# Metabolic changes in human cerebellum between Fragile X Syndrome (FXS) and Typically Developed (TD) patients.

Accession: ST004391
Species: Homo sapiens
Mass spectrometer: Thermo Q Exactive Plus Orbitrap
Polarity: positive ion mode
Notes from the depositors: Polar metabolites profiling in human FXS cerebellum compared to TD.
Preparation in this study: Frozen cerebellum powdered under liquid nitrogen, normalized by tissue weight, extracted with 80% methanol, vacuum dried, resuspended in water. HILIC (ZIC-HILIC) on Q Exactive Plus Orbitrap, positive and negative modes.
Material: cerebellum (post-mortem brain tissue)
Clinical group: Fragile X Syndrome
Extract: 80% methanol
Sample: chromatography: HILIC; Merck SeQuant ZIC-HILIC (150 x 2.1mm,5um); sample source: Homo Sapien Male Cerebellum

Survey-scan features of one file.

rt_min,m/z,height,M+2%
0.08,126.128,1.2e5,-
0.15,168.138,2.8e4,-
0.15,610.576,1.9e4,-
0.15,194.154,1.7e4,-
0.18,186.149,2.2e4,-
0.18,234.185,2.1e4,-
0.20,377.229,2.7e4,-
0.20,280.096,1.9e4,-
0.22,297.242,2.2e4,-
0.22,154.123,2.1e4,-
0.25,876.799,2.0e4,-
0.25,146.154,1.8e4,-
0.27,246.133,2.0e4,-
0.27,128.118,2.0e4,-
0.27,120.066,1.9e4,-
0.30,162.907,2.4e4,-
0.30,388.254,2.2e4,-
0.30,577.468,2.0e4,-
0.30,878.814,1.9e4,-
0.30,100.051,1.9e4,-
0.30,167.107,1.5e4,-
0.32,936.892,2.5e4,-
0.32,151.087,1.9e4,-
0.35,272.138,2.5e4,-
0.35,87.056,1.9e4,-
0.35,444.331,1.9e4,-
0.35,422.383,1.7e4,-
0.35,107.049,1.6e4,-
0.37,155.047,2.4e4,-
0.37,124.076,2.0e4,-
0.37,710.517,2.0e4,-
0.37,134.079,1.9e4,-
0.37,258.170,1.6e4,-
0.37,202.144,1.5e4,-
0.37,168.123,1.4e4,-
0.40,212.105,4.1e4,-
0.40,225.123,2.3e4,-
0.40,489.358,2.2e4,-
0.40,140.082,2.2e4,-
0.40,156.077,2.0e4,-
0.40,159.168,1.9e4,-
0.40,681.483,1.4e4,-
0.42,240.142,3.2e4,-
0.42,909.864,2.3e4,-
0.42,157.994,1.7e4,-
0.42,164.067,1.6e4,-
0.42,211.200,1.5e4,-
0.44,180.159,2.4e4,-
0.44,209.069,2.1e4,-
0.44,822.753,2.0e4,-
0.44,168.102,2.0e4,-
0.44,186.008,1.9e4,-
0.47,243.185,3.8e4,-
0.47,223.119,2.1e4,-
0.47,353.120,2.0e4,-
0.47,126.066,2.0e4,-
0.49,130.154,4.6e4,-
0.49,147.065,1.9e4,-
0.52,212.085,5.5e4,-
0.52,129.139,2.8e4,-
0.52,377.228,2.5e4,-
0.52,510.436,2.1e4,-
0.52,255.111,1.8e4,-
0.54,134.081,2.3e4,-
0.54,544.456,2.3e4,-
0.54,153.102,2.3e4,-
0.54,394.352,1.9e4,-
0.54,666.468,1.6e4,-
0.54,173.156,1.6e4,-
0.57,112.018,2.5e4,-
0.57,186.149,1.9e4,-
0.59,130.164,4.4e4,-
0.59,132.166,2.8e4,-
0.59,86.084,2.1e4,-
0.61,233.915,1.5e5,-
0.61,235.913,1.2e5,-
0.61,210.028,2.4e4,-
0.61,163.123,2.4e4,-
0.61,246.133,2.1e4,-
0.61,155.107,1.9e4,-
0.61,160.116,1.9e4,-
0.61,372.347,1.7e4,-
0.61,366.209,1.7e4,-
0.61,159.157,1.6e4,-
0.64,88.078,7.8e4,-
0.64,536.165,2.7e4,-
0.64,88.080,2.7e4,-
0.64,149.060,2.3e4,-
0.64,137.025,2.2e4,-
0.64,256.263,2.0e4,-
0.64,107.061,1.9e4,-
0.66,118.069,2.0e4,-
0.66,203.184,1.8e4,-
0.69,130.154,6.2e4,-
0.69,212.105,4.3e4,-
0.69,172.112,2.6e4,-
0.69,151.087,2.1e4,-
0.69,600.468,2.0e4,-
0.69,308.279,1.6e4,-
0.71,130.164,5.3e4,-
0.71,130.155,4.9e4,-
0.71,131.156,3.1e4,-
0.71,296.045,2.4e4,-
0.71,150.128,2.4e4,-
0.71,130.166,2.4e4,-
0.71,167.107,2.3e4,-
0.71,848.767,2.1e4,-
0.71,164.107,1.9e4,-
0.71,193.122,1.8e4,-
0.71,565.566,1.8e4,-
0.71,187.122,1.7e4,-
0.74,212.212,1.4e5,-
0.74,131.165,2.7e4,-
0.74,128.071,2.5e4,-
0.74,184.169,2.3e4,-
0.74,532.409,2.1e4,-
0.74,100.051,1.9e4,-
0.74,212.109,1.9e4,-
0.74,82.066,1.8e4,-
0.76,84.064,2.2e4,-
0.79,152.071,2.1e4,-
0.79,164.136,1.9e4,-
0.79,114.055,1.7e4,-
0.81,234.185,2.9e4,-
0.81,229.235,2.3e4,-
0.81,223.119,2.2e4,-
0.81,200.165,2.1e4,-
0.81,212.164,1.9e4,-
0.81,117.066,1.7e4,-
0.86,408.368,2.3e4,-
0.86,242.175,2.2e4,-
0.86,328.295,2.1e4,-
0.86,140.082,2.0e4,-
0.88,206.025,3.3e4,-
0.88,140.107,3.3e4,-
0.88,163.123,2.6e4,-
0.88,186.196,2.5e4,-
0.88,444.331,2.3e4,-
0.88,214.180,2.2e4,-
0.88,242.284,1.9e4,-
0.88,141.102,1.9e4,-
0.88,198.128,1.8e4,-
0.91,113.104,3.8e4,-
0.91,256.175,2.6e4,-
0.91,372.346,2.0e4,-
0.91,265.104,1.9e4,-
0.91,162.076,1.9e4,-
0.93,219.185,2.5e4,-
0.93,258.170,2.1e4,-
0.93,466.410,2.1e4,-
0.93,210.028,1.8e4,-
0.93,240.170,1.6e4,-
0.93,565.566,1.5e4,-
0.93,95.062,1.4e4,-
0.96,235.913,1.3e5,-
0.96,233.915,1.3e5,-
0.96,108.081,3.3e4,-
0.96,182.009,2.8e4,-
0.96,280.096,2.3e4,-
0.96,150.091,2.2e4,-
0.96,610.184,2.1e4,-
0.96,220.170,1.8e4,-
0.98,382.041,5.6e4,-
0.98,137.107,4.6e4,-
0.98,389.177,3.2e4,-
0.98,297.242,2.4e4,-
0.98,166.098,2.4e4,-
0.98,168.123,2.2e4,-
0.98,209.154,1.7e4,-
1.01,243.185,3.1e4,-
1.01,127.073,2.2e4,-
1.01,156.077,2.1e4,-
1.01,839.787,2.1e4,-
1.01,152.107,1.9e4,-
1.01,644.493,1.5e4,-
1.03,107.061,1.8e4,-
1.03,681.483,1.7e4,-
1.05,532.409,2.4e4,-
1.05,195.088,2.3e4,-
1.05,256.263,2.0e4,-
1.05,216.123,1.9e4,-
1.08,113.104,3.3e4,-
1.08,126.066,2.7e4,-
1.08,129.066,2.5e4,-
1.08,489.358,2.1e4,-
1.08,180.138,1.9e4,-
1.08,188.107,1.8e4,-
1.10,186.149,2.4e4,-
1.10,283.175,1.9e4,-
1.10,231.134,1.8e4,-
1.15,200.128,2.5e4,-
1.15,544.457,2.3e4,-
1.15,222.149,2.3e4,-
1.15,266.013,2.0e4,-
1.15,198.128,2.0e4,-
1.15,600.468,1.8e4,-
1.18,212.105,4.7e4,-
1.18,88.079,4.0e4,-
1.18,113.112,3.5e4,-
1.18,88.079,3.0e4,-
1.18,328.296,2.5e4,-
1.18,117.066,2.2e4,-
1.18,150.091,2.1e4,-
1.18,164.107,2.0e4,-
1.18,452.394,2.0e4,-
1.18,250.927,1.9e4,-
1.18,437.345,1.8e4,-
1.18,198.124,1.6e4,-
1.18,207.018,1.5e4,-
1.20,242.175,2.6e4,-
1.20,853.802,2.5e4,-
1.20,822.752,2.0e4,-
1.20,258.206,1.4e4,-
1.20,184.133,1.4e4,-
1.22,212.164,2.7e4,-
1.22,308.280,1.9e4,-
1.22,107.049,1.9e4,-
1.25,134.080,2.8e4,-
1.25,283.165,2.1e4,-
1.25,118.069,1.8e4,-
1.25,229.236,1.7e4,-
1.27,74.095,4.1e4,-
1.27,214.180,2.1e4,-
1.27,166.123,1.9e4,-
1.27,258.243,1.8e4,-
1.27,141.983,1.6e4,-
1.30,119.086,1.5e5,-
1.30,124.076,2.5e4,-
1.30,639.610,2.1e4,-
1.30,181.060,2.1e4,-
1.30,936.892,1.9e4,-
1.32,370.233,2.4e4,-
1.32,133.063,2.1e4,-
1.32,155.107,1.9e4,-
1.32,160.133,1.8e4,-
1.32,554.462,1.8e4,-
1.32,159.169,1.7e4,-
1.32,71.050,1.6e4,-
1.32,343.295,1.5e4,-
1.32,350.326,1.5e4,-
1.35,684.202,2.5e4,-
1.35,83.050,2.4e4,-
1.35,510.436,2.3e4,-
1.35,174.112,2.1e4,-
1.35,160.116,1.9e4,-
1.35,199.011,1.8e4,-
1.35,378.357,1.6e4,-
1.37,219.185,1.9e4,-
1.37,185.128,1.8e4,-
1.37,120.089,1.6e4,-
1.40,194.154,2.5e4,-
1.40,176.143,2.3e4,-
1.40,156.077,2.2e4,-
1.40,256.263,1.9e4,-
1.40,225.123,1.8e4,-
1.42,280.096,2.5e4,-
1.42,88.096,1.8e4,-
1.44,237.196,1.1e5,-
1.44,909.865,2.7e4,-
1.44,140.082,2.2e4,-
1.44,357.147,1.7e4,-
1.47,128.071,2.2e4,-
1.47,167.107,2.1e4,-
1.47,258.170,2.0e4,-
1.47,107.061,1.7e4,-
1.47,198.128,1.6e4,-
1.49,112.018,2.9e4,-
1.49,610.576,2.4e4,-
1.49,126.103,2.3e4,-
1.49,384.221,2.0e4,-
1.49,158.992,1.4e4,-
1.52,316.175,3.6e4,-
1.52,339.312,3.2e4,-
1.52,219.174,2.8e4,-
1.52,418.379,2.6e4,-
1.52,296.045,2.4e4,-
1.52,187.144,2.1e4,-
1.52,209.154,2.1e4,-
1.52,133.101,1.7e4,-
1.52,166.086,1.7e4,-
1.52,198.149,1.7e4,-
1.54,124.087,4.4e4,-
1.54,230.175,1.9e4,-
1.54,319.054,1.9e4,-
1.54,231.134,1.8e4,-
1.54,138.091,1.8e4,-
1.54,186.008,1.6e4,-
1.54,168.102,1.6e4,-
1.57,137.025,2.9e4,-
1.57,431.330,1.9e4,-
1.57,252.049,1.7e4,-
1.57,112.089,1.6e4,-
1.59,199.217,4.9e4,-
1.59,202.107,3.2e4,-
1.59,201.160,2.4e4,-
1.59,209.069,2.0e4,-
1.59,200.128,1.8e4,-
1.59,400.378,1.8e4,-
1.62,235.080,2.9e4,-
1.62,134.081,2.5e4,-
1.62,206.083,2.4e4,-
1.62,133.063,2.1e4,-
1.62,242.284,1.9e4,-
1.62,166.098,1.8e4,-
1.62,116.144,1.5e4,-
1.64,382.041,5.4e4,-
1.64,172.112,2.9e4,-
1.64,389.177,2.3e4,-
1.64,195.088,2.2e4,-
1.64,533.386,1.9e4,-
1.64,302.196,1.9e4,-
1.64,82.066,1.8e4,-
1.64,155.107,1.8e4,-
1.64,229.235,1.8e4,-
1.66,215.154,1.4e5,-
1.66,113.112,3.1e4,-
1.66,639.611,2.1e4,-
1.66,669.621,2.0e4,-
1.69,117.960,3.0e4,-
1.69,388.254,2.1e4,-
1.69,84.064,2.0e4,-
1.69,244.155,1.5e4,-
1.71,193.095,2.5e4,-
1.71,216.123,2.0e4,-
1.71,697.652,1.8e4,-
1.71,344.315,1.6e4,-
1.71,127.073,1.4e4,-
1.74,121.040,2.8e4,-
1.74,114.055,1.6e4,-
1.76,164.067,2.6e4,-
1.76,149.060,2.4e4,-
1.76,107.049,2.3e4,-
1.76,118.069,2.1e4,-
1.76,123.080,1.6e4,-
1.79,430.279,2.2e4,-
1.79,81.070,1.9e4,-
1.81,212.105,5.0e4,-
1.81,792.670,3.3e4,-
1.83,890.638,9.1e4,-
1.83,810.681,8.7e4,-
1.83,808.665,6.4e4,-
1.83,906.633,5.7e4,-
1.83,808.559,5.3e4,-
1.83,286.212,2.5e4,-
1.83,134.081,2.4e4,-
1.83,141.983,1.8e4,-
1.86,826.676,8.9e4,-
1.86,212.087,7.2e4,-
1.86,828.690,5.3e4,-
1.86,728.603,4.9e4,-
1.86,814.675,3.2e4,-
1.86,504.323,3.0e4,-
1.86,599.503,2.5e4,-
1.86,466.410,2.2e4,-
1.86,522.597,2.1e4,-
1.86,936.893,1.9e4,-
1.86,130.106,1.7e4,-
1.88,627.534,1.5e5,-
1.88,812.541,6.9e4,-
1.88,417.314,5.4e4,-
1.88,840.572,5.3e4,-
1.88,403.298,5.3e4,-
1.88,887.563,4.2e4,-
1.88,902.574,4.0e4,-
1.88,334.479,4.0e4,-
1.88,334.730,3.8e4,-
1.88,357.278,3.3e4,-
1.88,234.185,2.8e4,-
1.88,151.087,2.3e4,-
1.88,628.194,2.2e4,-
1.88,164.136,2.1e4,-
1.88,408.368,2.0e4,-
1.88,853.803,2.0e4,-
1.91,904.590,1.3e5,-
1.91,212.085,8.3e4,-
1.91,577.519,8.2e4,-
1.91,816.574,5.9e4,-
1.91,854.575,5.2e4,-
1.91,684.202,4.6e4,-
1.91,814.558,4.1e4,-
1.91,88.080,3.9e4,-
1.91,78.723,3.5e4,-
1.91,358.243,3.4e4,-
1.91,551.503,3.4e4,-
1.91,350.207,3.2e4,-
1.91,876.559,3.2e4,-
1.91,290.189,2.8e4,-
1.91,389.283,2.7e4,-
1.91,212.081,2.7e4,-
1.91,87.839,2.6e4,-
1.91,372.257,2.5e4,-
1.91,364.342,2.5e4,-
1.91,214.180,2.2e4,-
1.93,762.527,9.7e4,-
1.93,610.184,5.9e4,-
1.93,536.165,5.5e4,-
1.93,605.550,5.4e4,-
1.93,818.588,4.7e4,-
1.93,758.220,3.5e4,-
1.93,89.073,2.8e4,-
